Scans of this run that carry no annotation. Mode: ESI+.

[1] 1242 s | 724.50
703.568 -- 1.000
184.070 -- 0.815
704.570 -- 0.499
705.571 -- 0.185
719.561 -- 0.133
702.537 -- 0.125
706.532 -- 0.104
701.539 -- 0.086
185.072 -- 0.074
682.445 -- 0.068
716.550 -- 0.062
711.481 -- 0.058
715.568 -- 0.051
718.586 -- 0.049
683.463 -- 0.047
717.577 -- 0.047
707.531 -- 0.043
717.522 -- 0.040
718.520 -- 0.039
701.395 -- 0.035
710.546 -- 0.033
708.477 -- 0.032

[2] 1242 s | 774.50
760.587 -- 1.000
184.074 -- 0.796
761.592 -- 0.534
756.557 -- 0.409
758.564 -- 0.273
757.551 -- 0.246
768.582 -- 0.199
762.588 -- 0.166
769.577 -- 0.118
759.571 -- 0.106
772.596 -- 0.105
185.077 -- 0.076
770.579 -- 0.073
754.542 -- 0.058
767.519 -- 0.051
759.229 -- 0.046
755.528 -- 0.045
758.222 -- 0.039
751.567 -- 0.036
739.466 -- 0.036
763.599 -- 0.036
766.552 -- 0.035

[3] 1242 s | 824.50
806.567 -- 1.000
807.573 -- 0.567
810.600 -- 0.412
184.074 -- 0.366
811.603 -- 0.268
808.578 -- 0.245
812.606 -- 0.172
822.547 -- 0.081
820.516 -- 0.070
813.620 -- 0.067
809.577 -- 0.067
804.563 -- 0.065
818.510 -- 0.058
802.559 -- 0.045
821.520 -- 0.043
805.565 -- 0.042
800.552 -- 0.037
185.075 -- 0.031
820.582 -- 0.028
814.636 -- 0.026
785.458 -- 0.023
766.485 -- 0.022

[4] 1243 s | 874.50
599.496 -- 1.000
856.550 -- 0.713
850.559 -- 0.680
600.506 -- 0.580
868.507 -- 0.395
857.539 -- 0.382
627.530 -- 0.363
861.457 -- 0.332
859.539 -- 0.321
863.545 -- 0.321
867.505 -- 0.310
870.548 -- 0.301
872.558 -- 0.301
855.533 -- 0.300
768.407 -- 0.294
864.627 -- 0.280
794.543 -- 0.277
868.638 -- 0.269
798.525 -- 0.260
854.539 -- 0.258
852.557 -- 0.246
602.477 -- 0.242

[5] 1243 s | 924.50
900.559 -- 1.000
906.601 -- 0.863
922.659 -- 0.654
627.537 -- 0.630
907.243 -- 0.479
694.375 -- 0.430
922.001 -- 0.420
866.243 -- 0.408
909.278 -- 0.368
905.538 -- 0.367
576.342 -- 0.357
630.551 -- 0.347
799.556 -- 0.345
618.446 -- 0.342
921.500 -- 0.326
919.504 -- 0.308
917.602 -- 0.294
901.535 -- 0.292
884.246 -- 0.288
844.519 -- 0.282
826.257 -- 0.279
918.455 -- 0.279

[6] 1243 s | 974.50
900.205 -- 1.000
958.151 -- 0.860
960.143 -- 0.687
963.467 -- 0.628
966.686 -- 0.603
908.227 -- 0.587
952.673 -- 0.572
964.538 -- 0.572
964.120 -- 0.571
956.169 -- 0.569
826.268 -- 0.478
967.702 -- 0.459
754.306 -- 0.404
962.120 -- 0.400
799.556 -- 0.394
898.191 -- 0.386
960.211 -- 0.373
959.498 -- 0.316
916.214 -- 0.307
112.894 -- 0.306
676.389 -- 0.287
964.716 -- 0.286

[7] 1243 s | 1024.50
1015.647 -- 1.000
576.346 -- 0.947
1009.562 -- 0.831
1013.685 -- 0.749
958.142 -- 0.734
798.536 -- 0.668
796.325 -- 0.664
1005.272 -- 0.663
1002.013 -- 0.662
824.594 -- 0.601
1022.681 -- 0.587
1010.713 -- 0.582
1013.402 -- 0.544
845.534 -- 0.538
1007.234 -- 0.498
944.181 -- 0.485
930.164 -- 0.480
678.394 -- 0.477
799.536 -- 0.446
1010.558 -- 0.416
1006.070 -- 0.415
1019.484 -- 0.379

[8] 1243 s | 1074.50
1058.663 -- 1.000
1052.616 -- 0.997
1067.680 -- 0.885
946.193 -- 0.841
1052.813 -- 0.806
798.562 -- 0.739
799.536 -- 0.676
1064.303 -- 0.663
1051.449 -- 0.589
1062.582 -- 0.589
1062.780 -- 0.589
1068.694 -- 0.558
1064.549 -- 0.557
1071.629 -- 0.518
818.519 -- 0.517
1068.630 -- 0.517
1059.698 -- 0.515
960.155 -- 0.490
1055.266 -- 0.440
844.540 -- 0.394
112.895 -- 0.387
794.505 -- 0.385

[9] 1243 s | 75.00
59.049 -- 1.000
69.044 -- 0.134
53.001 -- 0.104
60.052 -- 0.072
61.028 -- 0.059
58.871 -- 0.050
60.080 -- 0.034
53.039 -- 0.032
70.064 -- 0.030
72.046 -- 0.028
57.032 -- 0.028
61.054 -- 0.026
72.077 -- 0.023
65.036 -- 0.022
61.038 -- 0.022

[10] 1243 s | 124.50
118.087 -- 1.000
58.065 -- 0.816
59.050 -- 0.788
65.039 -- 0.319
121.029 -- 0.314
72.082 -- 0.198
77.038 -- 0.191
59.074 -- 0.184
73.066 -- 0.166
91.055 -- 0.127
119.087 -- 0.124
79.055 -- 0.121
60.049 -- 0.110
115.054 -- 0.104
108.076 -- 0.100
122.098 -- 0.093
70.065 -- 0.091
57.071 -- 0.086
61.029 -- 0.085
94.065 -- 0.082
93.036 -- 0.078
109.010 -- 0.075

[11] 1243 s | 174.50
158.152 -- 1.000
149.023 -- 0.424
159.155 -- 0.233
156.079 -- 0.225
135.043 -- 0.190
135.100 -- 0.158
102.090 -- 0.153
163.037 -- 0.143
117.065 -- 0.138
57.070 -- 0.135
170.093 -- 0.134
162.114 -- 0.121
141.067 -- 0.106
143.087 -- 0.104
112.894 -- 0.102
158.097 -- 0.102
69.071 -- 0.098
93.066 -- 0.097
79.052 -- 0.097
151.107 -- 0.094
107.078 -- 0.090
120.081 -- 0.089

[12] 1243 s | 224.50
149.022 -- 1.000
205.157 -- 0.365
159.064 -- 0.261
220.179 -- 0.260
219.175 -- 0.208
217.106 -- 0.178
155.070 -- 0.151
204.142 -- 0.144
177.052 -- 0.139
214.094 -- 0.135
206.165 -- 0.127
207.165 -- 0.116
173.083 -- 0.116
145.100 -- 0.100
109.099 -- 0.094
112.895 -- 0.094
141.001 -- 0.093
208.169 -- 0.092
77.038 -- 0.088
123.077 -- 0.087
135.043 -- 0.085
150.025 -- 0.082

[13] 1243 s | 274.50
149.024 -- 1.000
150.027 -- 0.158
270.280 -- 0.078
256.300 -- 0.075
205.086 -- 0.072
57.070 -- 0.047
107.069 -- 0.033
267.211 -- 0.030
89.058 -- 0.028
121.029 -- 0.028
129.071 -- 0.021
201.045 -- 0.021

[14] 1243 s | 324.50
317.247 -- 1.000
285.222 -- 0.443
318.250 -- 0.375
131.085 -- 0.312
319.281 -- 0.291
145.101 -- 0.246
267.211 -- 0.243
199.168 -- 0.188
133.099 -- 0.179
111.117 -- 0.166
183.117 -- 0.165
105.070 -- 0.155
243.210 -- 0.153
201.128 -- 0.149
119.085 -- 0.149
159.116 -- 0.144
286.222 -- 0.133
157.101 -- 0.129
129.069 -- 0.127
117.069 -- 0.127
187.110 -- 0.119
173.132 -- 0.114

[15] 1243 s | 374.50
357.238 -- 1.000
363.309 -- 0.630
317.246 -- 0.466
360.363 -- 0.316
358.244 -- 0.261
364.310 -- 0.201
149.022 -- 0.150
133.085 -- 0.128
285.218 -- 0.118
370.328 -- 0.117
361.362 -- 0.112
195.120 -- 0.110
318.250 -- 0.105
131.084 -- 0.093
89.057 -- 0.092
267.210 -- 0.090
355.280 -- 0.065
359.242 -- 0.063
287.236 -- 0.063
371.242 -- 0.062
352.320 -- 0.061
341.270 -- 0.059

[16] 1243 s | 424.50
407.336 -- 1.000
185.079 -- 0.934
401.265 -- 0.896
129.016 -- 0.663
85.027 -- 0.516
329.159 -- 0.495
259.152 -- 0.445
403.232 -- 0.442
139.001 -- 0.398
157.011 -- 0.312
408.337 -- 0.300
273.094 -- 0.271
217.032 -- 0.266
402.264 -- 0.240
213.074 -- 0.233
369.297 -- 0.226
415.276 -- 0.212
361.218 -- 0.186
239.148 -- 0.177
133.087 -- 0.153
422.303 -- 0.130
421.355 -- 0.125

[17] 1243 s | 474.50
468.393 -- 1.000
451.364 -- 0.794
341.018 -- 0.652
445.123 -- 0.637
465.354 -- 0.388
429.088 -- 0.358
452.372 -- 0.357
466.333 -- 0.322
459.306 -- 0.288
469.392 -- 0.251
112.896 -- 0.249
453.216 -- 0.247
369.126 -- 0.245
454.383 -- 0.241
467.330 -- 0.240
430.090 -- 0.225
464.303 -- 0.224
113.060 -- 0.219
184.072 -- 0.217
221.085 -- 0.214
133.086 -- 0.213
89.059 -- 0.211

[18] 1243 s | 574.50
550.626 -- 1.000
562.322 -- 0.861
569.426 -- 0.455
563.323 -- 0.427
551.632 -- 0.391
184.073 -- 0.360
556.440 -- 0.327
570.453 -- 0.318
104.107 -- 0.279
564.402 -- 0.208
560.369 -- 0.202
559.214 -- 0.183
563.433 -- 0.179
503.253 -- 0.178
517.274 -- 0.167
557.448 -- 0.159
553.406 -- 0.159
562.421 -- 0.155
564.290 -- 0.155
558.276 -- 0.150
559.348 -- 0.145
373.240 -- 0.142

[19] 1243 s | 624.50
610.183 -- 1.000
355.070 -- 0.713
611.185 -- 0.586
612.179 -- 0.396
609.451 -- 0.220
356.072 -- 0.216
605.426 -- 0.213
606.448 -- 0.195
614.473 -- 0.193
607.461 -- 0.182
221.085 -- 0.179
621.408 -- 0.172
614.180 -- 0.171
357.065 -- 0.164
604.460 -- 0.153
281.049 -- 0.149
587.440 -- 0.145
606.353 -- 0.138
618.388 -- 0.133
613.180 -- 0.133
609.300 -- 0.125
600.495 -- 0.119

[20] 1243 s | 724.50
184.074 -- 1.000
703.576 -- 0.887
704.579 -- 0.497
705.582 -- 0.138
702.536 -- 0.101
719.571 -- 0.083
185.076 -- 0.080
701.562 -- 0.072
706.550 -- 0.067
718.562 -- 0.060
357.239 -- 0.056
721.586 -- 0.051
701.418 -- 0.048
715.570 -- 0.048
720.574 -- 0.039
682.462 -- 0.037
717.585 -- 0.035
712.448 -- 0.034
685.563 -- 0.032
717.387 -- 0.032
373.213 -- 0.031
716.530 -- 0.030

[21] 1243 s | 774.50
760.582 -- 1.000
184.072 -- 0.666
761.587 -- 0.469
756.553 -- 0.360
758.567 -- 0.255
757.557 -- 0.190
768.574 -- 0.163
762.591 -- 0.160
769.567 -- 0.125
185.075 -- 0.093
759.566 -- 0.089
767.529 -- 0.082
772.573 -- 0.080
754.535 -- 0.065
770.595 -- 0.059
755.549 -- 0.054
764.526 -- 0.049
763.599 -- 0.043
771.598 -- 0.039
753.538 -- 0.030
751.577 -- 0.030
759.226 -- 0.029

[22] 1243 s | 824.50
806.568 -- 1.000
807.574 -- 0.552
810.599 -- 0.406
184.072 -- 0.377
808.579 -- 0.291
811.605 -- 0.285
812.601 -- 0.185
809.580 -- 0.088
804.552 -- 0.072
813.610 -- 0.070
820.524 -- 0.065
802.563 -- 0.057
822.535 -- 0.044
818.502 -- 0.039
821.525 -- 0.039
800.549 -- 0.036
805.543 -- 0.035
441.186 -- 0.032
185.075 -- 0.032
785.445 -- 0.031
804.035 -- 0.026
820.601 -- 0.025

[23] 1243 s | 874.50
599.504 -- 1.000
856.547 -- 0.931
600.502 -- 0.696
855.554 -- 0.661
857.544 -- 0.621
859.542 -- 0.558
860.474 -- 0.402
869.544 -- 0.377
871.570 -- 0.377
868.539 -- 0.325
602.417 -- 0.293
601.512 -- 0.293
736.346 -- 0.288
627.527 -- 0.288
662.430 -- 0.285
680.408 -- 0.275
864.608 -- 0.273
866.543 -- 0.273
586.498 -- 0.267
625.503 -- 0.266
674.395 -- 0.265
678.406 -- 0.253

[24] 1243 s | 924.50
922.669 -- 1.000
627.532 -- 0.836
901.573 -- 0.606
922.008 -- 0.531
798.525 -- 0.510
840.254 -- 0.509
628.524 -- 0.505
901.477 -- 0.492
844.507 -- 0.477
904.668 -- 0.398
911.553 -- 0.384
907.485 -- 0.383
906.583 -- 0.381
562.325 -- 0.377
922.094 -- 0.352
905.472 -- 0.350
872.215 -- 0.343
908.220 -- 0.335
629.536 -- 0.334
618.449 -- 0.330
772.309 -- 0.322
912.226 -- 0.320

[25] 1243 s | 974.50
962.165 -- 1.000
965.509 -- 0.814
798.536 -- 0.693
960.163 -- 0.612
953.612 -- 0.608
959.641 -- 0.583
967.685 -- 0.562
562.333 -- 0.545
694.372 -- 0.541
676.403 -- 0.536
966.678 -- 0.536
958.125 -- 0.533
900.193 -- 0.518
963.541 -- 0.507
963.461 -- 0.488
696.388 -- 0.475
962.691 -- 0.457
960.624 -- 0.456
959.075 -- 0.456
824.576 -- 0.447
961.625 -- 0.434
692.380 -- 0.411

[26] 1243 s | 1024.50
1010.730 -- 1.000
712.352 -- 0.576
1017.340 -- 0.512
1007.283 -- 0.509
1001.770 -- 0.508
940.223 -- 0.492
932.203 -- 0.490
1022.646 -- 0.456
1018.660 -- 0.456
741.520 -- 0.441
1004.319 -- 0.427
799.554 -- 0.404
1022.002 -- 0.399
1013.528 -- 0.397
683.468 -- 0.373
946.167 -- 0.357
1004.618 -- 0.342
1002.613 -- 0.342
1003.715 -- 0.339
798.511 -- 0.302
768.497 -- 0.297
1020.566 -- 0.288

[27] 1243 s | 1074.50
960.159 -- 1.000
1054.346 -- 0.954
1068.684 -- 0.912
1060.268 -- 0.720
942.195 -- 0.680
798.558 -- 0.665
1069.600 -- 0.574
1061.698 -- 0.572
1059.969 -- 0.571
922.471 -- 0.533
742.537 -- 0.482
1071.786 -- 0.479
1071.707 -- 0.479
1059.655 -- 0.432
800.547 -- 0.414
972.131 -- 0.414
924.197 -- 0.403
874.257 -- 0.392
1066.522 -- 0.382
1066.740 -- 0.382
1059.385 -- 0.381
1054.665 -- 0.380

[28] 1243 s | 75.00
59.050 -- 1.000
69.044 -- 0.159
53.002 -- 0.123
61.034 -- 0.114
60.050 -- 0.079
53.038 -- 0.078
60.082 -- 0.044
55.056 -- 0.035
73.065 -- 0.033
57.070 -- 0.030
72.085 -- 0.025
51.021 -- 0.025
58.069 -- 0.020

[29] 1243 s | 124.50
118.086 -- 1.000
59.050 -- 0.727
58.066 -- 0.650
65.039 -- 0.395
121.028 -- 0.191
59.073 -- 0.189
122.096 -- 0.181
73.063 -- 0.171
77.041 -- 0.167
93.060 -- 0.146
91.055 -- 0.127
119.088 -- 0.127
114.092 -- 0.114
108.081 -- 0.106
72.082 -- 0.105
70.064 -- 0.096
60.052 -- 0.096
80.051 -- 0.091
106.064 -- 0.087
115.055 -- 0.086
57.069 -- 0.081
55.056 -- 0.079

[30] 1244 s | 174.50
158.152 -- 1.000
149.022 -- 0.319
135.043 -- 0.146
159.154 -- 0.119
135.099 -- 0.112
102.090 -- 0.110
112.896 -- 0.105
130.066 -- 0.091
73.063 -- 0.090
163.123 -- 0.088
105.067 -- 0.086
163.037 -- 0.086
161.095 -- 0.083
91.052 -- 0.082
158.092 -- 0.078
57.069 -- 0.075
107.048 -- 0.074
77.038 -- 0.071
121.091 -- 0.069
59.048 -- 0.066
133.065 -- 0.065
171.116 -- 0.063

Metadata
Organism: Homo sapiens
Acquired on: TripleTOF 5600+
This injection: method: SWATH positive mode; material: serum; clinical group: NASH without carcinoma
Data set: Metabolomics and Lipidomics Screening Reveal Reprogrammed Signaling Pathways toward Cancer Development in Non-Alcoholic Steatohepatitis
